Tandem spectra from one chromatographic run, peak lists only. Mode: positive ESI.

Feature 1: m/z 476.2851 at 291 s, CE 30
59.0604|100; 88.1119|80; 293.0383|45; 392.0525|53

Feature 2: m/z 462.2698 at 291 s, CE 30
59.0604|52; 88.1119|100; 95.0857|45; 97.0645|61; 102.1279|37; 123.1165|64; 143.0939|65; 202.1072|77; 213.1756|35; 236.2076|34; 268.1782|36; 284.6840|60; 285.1828|48; 322.3297|40; 367.1635|36

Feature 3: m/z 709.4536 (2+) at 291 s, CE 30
166.1588|11; 202.1069|42; 203.1109|5; 284.1858|8; 285.1797|14; 325.7230|8; 426.2750|15; 467.3098|6; 485.2864|8; 526.3246|7; 567.3603|19; 567.8640|15; 568.3683|7; 667.9135|43; 668.4153|32; 668.9193|12; 709.4564|100; 768.4572|8

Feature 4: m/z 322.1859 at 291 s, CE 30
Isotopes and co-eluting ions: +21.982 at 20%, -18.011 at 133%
94.4519|100; 113.6853|100; 222.3900|100

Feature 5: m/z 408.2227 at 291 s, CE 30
89.0595|87; 95.0277|95; 97.0644|97; 99.0435|100; 288.7027|88; 312.3515|83

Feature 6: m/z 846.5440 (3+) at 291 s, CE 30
184.0732|100; 185.0764|8; 202.1076|4; 216.1229|4; 663.4647|5; 846.5560|7

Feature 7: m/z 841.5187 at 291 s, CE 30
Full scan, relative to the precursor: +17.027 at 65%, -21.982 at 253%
184.0731|100; 185.0763|7; 657.4517|3; 658.4520|9

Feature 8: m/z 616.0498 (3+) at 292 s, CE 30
202.1070|44; 216.1227|100; 284.1867|25; 284.6832|59; 285.1816|44; 325.7248|23; 391.7432|50; 392.2456|30; 485.2874|36; 533.3353|35; 544.6783|67; 545.0075|39; 545.3458|25; 616.0479|65; 699.4009|49; 774.9797|27; 775.4790|25; 982.5941|24

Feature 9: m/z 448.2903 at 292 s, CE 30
56.3135|24; 57.6873|26; 59.0605|80; 61.7935|23; 88.1120|100; 187.2150|23; 190.2775|25

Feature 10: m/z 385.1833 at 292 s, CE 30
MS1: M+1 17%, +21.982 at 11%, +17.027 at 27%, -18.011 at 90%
59.0604|74; 88.1115|53; 123.0417|100; 123.0800|43; 137.0571|71; 179.0677|43; 204.0040|37; 290.8594|37

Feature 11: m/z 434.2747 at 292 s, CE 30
53.9316|43; 59.0605|100; 88.1117|88; 97.0644|49; 156.8817|40; 178.8705|35; 323.9983|42

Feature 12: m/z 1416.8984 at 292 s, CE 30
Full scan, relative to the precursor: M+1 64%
166.1586|7; 202.1065|9; 234.2341|4; 284.1867|6; 285.1808|11; 367.2572|5; 485.2846|8; 560.7097|4; 567.3651|5; 568.3638|4; 634.8912|4; 768.1152|4; 851.5458|5; 1334.8229|45; 1335.8325|6; 1416.8979|100

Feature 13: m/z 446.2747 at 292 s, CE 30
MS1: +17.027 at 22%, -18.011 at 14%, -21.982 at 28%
59.0603|100; 88.1122|79; 102.1276|50; 327.4065|35; 397.4059|36

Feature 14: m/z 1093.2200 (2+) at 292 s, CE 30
166.1596|7; 184.1694|38; 285.1809|12; 367.2544|6; 382.3042|5; 385.2711|12; 467.3463|9; 668.4399|9; 714.1796|6; 801.0501|8; 901.5945|9; 942.6255|10; 1043.1815|8; 1093.2207|100; 1434.9163|9; 1757.6917|7; 2001.2578|11; 2002.2765|7

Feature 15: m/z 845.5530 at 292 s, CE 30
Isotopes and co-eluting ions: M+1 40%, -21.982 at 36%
184.0732|100; 185.0765|11

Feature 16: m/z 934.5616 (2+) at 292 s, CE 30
166.1593|62; 184.0736|100; 289.2885|21; 298.2006|90; 323.1046|20; 329.7621|21; 389.3186|21; 411.0054|20; 446.2492|18; 464.9929|21; 581.3860|29; 601.0646|22; 864.5555|26; 872.5096|22; 885.8301|20; 934.5683|25

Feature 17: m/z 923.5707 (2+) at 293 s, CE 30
166.1587|38; 202.1070|40; 216.1227|99; 284.1854|19; 285.1812|45; 298.2009|66; 391.7430|22; 485.2850|20; 499.3005|25; 533.3317|19; 581.3789|19; 715.9601|19; 816.5104|24; 817.0120|29; 923.5704|100; 1265.7615|21; 1548.9379|20; 1549.9415|20

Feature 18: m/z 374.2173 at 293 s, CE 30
51.6991|48; 57.5248|40; 59.0602|84; 88.1120|100; 95.0858|46; 100.5410|42; 210.5652|43

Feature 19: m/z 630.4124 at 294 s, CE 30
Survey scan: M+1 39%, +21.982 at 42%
129.0546|72; 158.0870|46; 165.0910|90; 184.0697|42; 208.9142|42; 214.0608|43; 239.1270|100; 268.0272|47; 358.3324|42; 479.3893|43; 503.2627|49

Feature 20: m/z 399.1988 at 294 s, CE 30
190.9343|72; 215.1118|71; 267.1217|62; 399.2003|100

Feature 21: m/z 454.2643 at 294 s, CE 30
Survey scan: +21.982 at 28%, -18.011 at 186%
59.0604|100; 78.0014|81; 80.1008|67; 202.8694|71

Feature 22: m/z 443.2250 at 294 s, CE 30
59.0603|100; 78.0516|46; 88.1126|55; 123.0417|82; 342.2207|53

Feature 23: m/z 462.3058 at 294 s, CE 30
59.0602|60; 88.1119|100; 99.0432|39; 102.1276|39; 107.0847|43; 123.0802|42; 153.0890|32; 196.8858|31; 251.0390|34

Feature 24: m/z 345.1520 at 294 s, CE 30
59.0604|100; 123.0417|93; 137.0572|47; 151.1358|34

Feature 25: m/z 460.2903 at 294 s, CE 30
59.0601|76; 67.0957|35; 88.1120|100; 109.1016|47; 111.9206|35; 119.0854|89; 141.1709|36; 146.9381|39; 172.8223|38; 201.7731|34; 204.0346|34; 379.1724|43

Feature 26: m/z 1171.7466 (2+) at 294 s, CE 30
166.1593|14; 184.1702|31; 202.1079|9; 216.1222|28; 284.1908|6; 285.1814|8; 298.2000|11; 385.2715|9; 485.2896|7; 499.2996|8; 964.1194|6; 980.0956|7; 980.6312|9; 1021.1494|9; 1171.7500|100; 1490.4170|6; 1876.1436|8; 2159.3030|7

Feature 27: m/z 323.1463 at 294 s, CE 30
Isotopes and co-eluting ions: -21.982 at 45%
57.5882|24; 323.1455|100

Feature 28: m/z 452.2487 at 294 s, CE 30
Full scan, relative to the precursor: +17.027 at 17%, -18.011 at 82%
59.0603|91; 88.1113|100; 92.0783|78; 238.8575|71; 239.1513|77

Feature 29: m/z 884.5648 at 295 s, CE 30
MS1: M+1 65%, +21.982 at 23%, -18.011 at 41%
146.9821|3; 184.0732|100; 655.4330|3; 701.4760|8

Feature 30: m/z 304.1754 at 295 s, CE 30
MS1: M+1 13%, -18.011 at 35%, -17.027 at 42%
50.3553|65; 50.6081|61; 58.5419|74; 59.2367|70; 63.3697|65; 66.3547|70; 86.3475|79; 95.7047|63; 117.6525|62; 127.0751|100; 140.0163|72

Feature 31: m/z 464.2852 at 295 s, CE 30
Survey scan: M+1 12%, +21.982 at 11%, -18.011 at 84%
59.0604|22; 74.0965|100; 79.8832|22; 81.0889|25

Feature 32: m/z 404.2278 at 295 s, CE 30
59.0606|67; 79.0329|60; 88.1121|100; 165.8126|63

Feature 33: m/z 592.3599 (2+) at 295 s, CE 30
166.1591|40; 180.5143|23; 216.1228|63; 284.1866|39; 284.6862|25; 285.1857|27; 346.1513|24; 367.2572|26; 467.8162|27; 468.3167|38; 485.2922|23; 499.3059|25; 567.3744|24; 574.3726|51; 574.8757|46; 575.3778|100; 575.8751|31; 982.5833|40

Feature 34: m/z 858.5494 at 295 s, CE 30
184.0732|100; 675.4568|7

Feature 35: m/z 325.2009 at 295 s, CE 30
114.4312|74; 121.1011|100; 161.0732|75

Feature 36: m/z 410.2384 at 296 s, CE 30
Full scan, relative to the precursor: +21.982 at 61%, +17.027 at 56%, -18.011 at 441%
123.1169|100; 136.0619|71; 166.8279|64; 185.1371|83; 259.2249|75; 282.7842|73

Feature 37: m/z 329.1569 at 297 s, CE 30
59.0603|83; 88.1119|75; 162.9116|66; 184.1834|63; 227.0398|57; 329.1553|100

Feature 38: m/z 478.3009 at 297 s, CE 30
59.0604|5; 88.1119|100; 97.0647|4

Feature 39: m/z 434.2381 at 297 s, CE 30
85.0648|85; 88.1118|100; 101.0592|88; 403.1558|86

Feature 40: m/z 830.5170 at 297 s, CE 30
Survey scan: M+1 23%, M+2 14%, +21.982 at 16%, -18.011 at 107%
123.1172|4; 184.0732|100; 185.0768|4

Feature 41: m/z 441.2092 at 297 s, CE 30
59.0604|100; 73.0501|50; 74.9514|58; 84.9674|53; 88.1123|69; 123.0417|90

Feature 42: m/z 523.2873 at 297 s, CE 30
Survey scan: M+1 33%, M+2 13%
59.0603|97; 60.0687|48; 88.1123|82; 97.0646|63; 104.1070|75; 120.0579|67; 122.0549|87; 143.8825|48; 151.8998|48; 156.0081|46; 273.0096|48; 296.9727|51; 343.7871|59; 486.3158|58; 488.3158|100

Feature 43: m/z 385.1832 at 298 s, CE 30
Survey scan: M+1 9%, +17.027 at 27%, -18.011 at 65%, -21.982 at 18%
59.0605|63; 88.1118|100; 97.0629|52; 109.0644|55; 184.0733|96; 255.1191|67; 269.9222|60

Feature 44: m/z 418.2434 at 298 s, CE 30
59.0604|61; 59.9137|42; 74.0963|48; 88.1119|86; 133.0767|100; 252.8911|55

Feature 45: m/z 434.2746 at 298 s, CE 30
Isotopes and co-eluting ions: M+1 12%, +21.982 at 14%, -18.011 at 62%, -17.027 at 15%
59.0603|61; 74.0964|59; 88.1122|100; 99.0442|40; 119.0589|33; 149.0235|46; 164.9902|34; 247.7666|28; 335.0498|37

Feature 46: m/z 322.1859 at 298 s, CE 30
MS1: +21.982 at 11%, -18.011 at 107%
51.6962|87; 78.6587|76; 123.6042|76; 191.2677|67; 292.3690|100

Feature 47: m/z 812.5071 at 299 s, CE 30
86.0966|4; 184.0731|100; 341.3072|3

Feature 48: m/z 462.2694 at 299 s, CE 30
59.0604|72; 68.9893|37; 70.0638|38; 88.1123|100; 102.1279|74; 151.1020|41; 176.2265|43

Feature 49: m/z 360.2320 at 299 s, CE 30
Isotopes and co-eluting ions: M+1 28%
88.1117|4; 227.0958|2; 360.2323|100

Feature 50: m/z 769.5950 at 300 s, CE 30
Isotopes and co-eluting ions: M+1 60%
100.9620|4; 184.0732|100; 185.0760|7; 379.3211|5; 413.2620|8; 520.4992|4; 667.5627|4; 702.8449|4

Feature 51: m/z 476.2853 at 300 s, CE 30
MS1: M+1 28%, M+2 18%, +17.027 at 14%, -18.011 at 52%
59.0603|100; 59.0656|64; 74.0964|76; 88.1120|99; 137.8530|57; 326.8126|64; 328.9709|58

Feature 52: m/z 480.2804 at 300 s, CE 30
62.0805|10; 88.1120|43; 89.1157|12; 171.0504|10; 184.7766|13; 230.7899|10; 308.3307|100; 326.3415|45; 327.3416|11; 406.3074|17; 447.6626|12; 462.3412|23

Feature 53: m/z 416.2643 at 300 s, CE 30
59.0604|48; 88.1120|100; 119.0851|39; 120.0885|38; 121.0912|37; 293.2182|36

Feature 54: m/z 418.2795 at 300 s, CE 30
74.0963|41; 88.1119|100; 133.0760|84; 166.9118|44; 213.7572|40; 262.1675|34

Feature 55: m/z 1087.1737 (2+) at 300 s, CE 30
159.0659|12; 166.1592|19; 202.1076|18; 216.1231|73; 260.1496|24; 285.1819|22; 298.2017|34; 367.2597|17; 499.3042|14; 650.4426|13; 782.4811|14; 980.1187|12; 980.6315|17; 1087.1852|100; 1592.9785|13; 1593.9783|12; 1876.1387|16; 1877.1584|16

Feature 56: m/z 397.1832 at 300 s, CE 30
109.1012|92; 136.0909|75; 184.0745|93; 397.1781|100

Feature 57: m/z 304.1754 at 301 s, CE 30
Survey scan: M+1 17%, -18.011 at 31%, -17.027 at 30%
136.6780|78; 187.5655|100

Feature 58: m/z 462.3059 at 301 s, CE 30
88.1120|100; 102.1275|63; 111.0801|41; 287.7597|47

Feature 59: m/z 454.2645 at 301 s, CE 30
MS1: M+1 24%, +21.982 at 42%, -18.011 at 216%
69.1279|79; 88.2417|81; 100.0970|86; 233.6685|100

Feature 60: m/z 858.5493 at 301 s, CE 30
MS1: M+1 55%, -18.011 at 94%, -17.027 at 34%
184.0732|100; 185.0770|5; 675.4636|6

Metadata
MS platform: Thermo Orbitrap ID-X Tribrid
Run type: pooled QC
Method: positive mode lipidomics, C18
This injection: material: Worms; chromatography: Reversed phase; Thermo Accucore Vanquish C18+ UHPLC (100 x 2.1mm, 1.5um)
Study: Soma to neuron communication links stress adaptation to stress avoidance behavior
